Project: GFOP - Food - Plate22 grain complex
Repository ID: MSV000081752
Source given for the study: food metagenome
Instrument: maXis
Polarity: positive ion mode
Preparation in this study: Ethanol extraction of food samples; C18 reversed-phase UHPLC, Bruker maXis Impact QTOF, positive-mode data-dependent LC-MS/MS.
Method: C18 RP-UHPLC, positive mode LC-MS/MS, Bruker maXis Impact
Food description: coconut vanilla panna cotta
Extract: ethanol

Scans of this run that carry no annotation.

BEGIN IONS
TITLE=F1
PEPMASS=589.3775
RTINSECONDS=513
89.0640 1
133.0910 2
283.2725 34
284.2752 7
589.3747 100
END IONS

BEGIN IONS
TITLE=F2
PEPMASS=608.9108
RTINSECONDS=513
133.0897 5
283.2721 100
284.2761 17
311.3041 8
606.7119 7
607.0488 7
607.3838 3
END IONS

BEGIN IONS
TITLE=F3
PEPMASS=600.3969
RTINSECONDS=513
89.0632 6
133.0900 9
177.1196 3
283.2722 100
284.2772 21
311.3046 27
312.3060 4
567.3608 5
568.3635 3
597.3620 3
END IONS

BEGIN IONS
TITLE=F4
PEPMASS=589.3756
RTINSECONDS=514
89.0641 2
133.0903 2
283.2728 39
284.2754 8
311.3044 2
589.3749 100
END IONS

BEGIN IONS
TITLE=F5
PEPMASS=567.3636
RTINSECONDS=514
89.0635 2
133.0909 2
283.2728 40
284.2763 8
311.3055 1
564.3516 2
567.3614 100
END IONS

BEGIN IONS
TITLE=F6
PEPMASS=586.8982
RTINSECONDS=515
89.0639 7
133.0912 8
283.2724 100
284.2757 19
311.3056 20
312.3078 4
END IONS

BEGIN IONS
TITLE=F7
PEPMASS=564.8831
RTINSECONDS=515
89.0640 4
133.0906 5
283.2729 100
284.2760 21
311.3056 4
END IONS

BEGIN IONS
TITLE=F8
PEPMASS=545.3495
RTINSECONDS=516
89.0633 2
133.0908 2
283.2728 52
284.2766 12
542.3414 2
545.3480 100
END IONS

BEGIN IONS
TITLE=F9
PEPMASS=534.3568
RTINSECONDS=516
89.0641 4
133.0908 4
283.2728 100
284.2763 25
285.2784 3
391.2065 3
435.2358 3
END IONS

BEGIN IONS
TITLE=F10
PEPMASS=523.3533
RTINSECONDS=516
133.0911 3
283.2731 100
284.2760 21
END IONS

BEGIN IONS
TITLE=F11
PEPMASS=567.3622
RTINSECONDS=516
89.0650 4
133.0908 5
177.1179 2
283.2736 77
284.2762 15
285.2808 3
311.3050 13
567.3619 100
END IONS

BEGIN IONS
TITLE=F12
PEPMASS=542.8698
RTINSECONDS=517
89.0636 5
133.0907 5
283.2733 100
284.2766 18
311.3065 6
END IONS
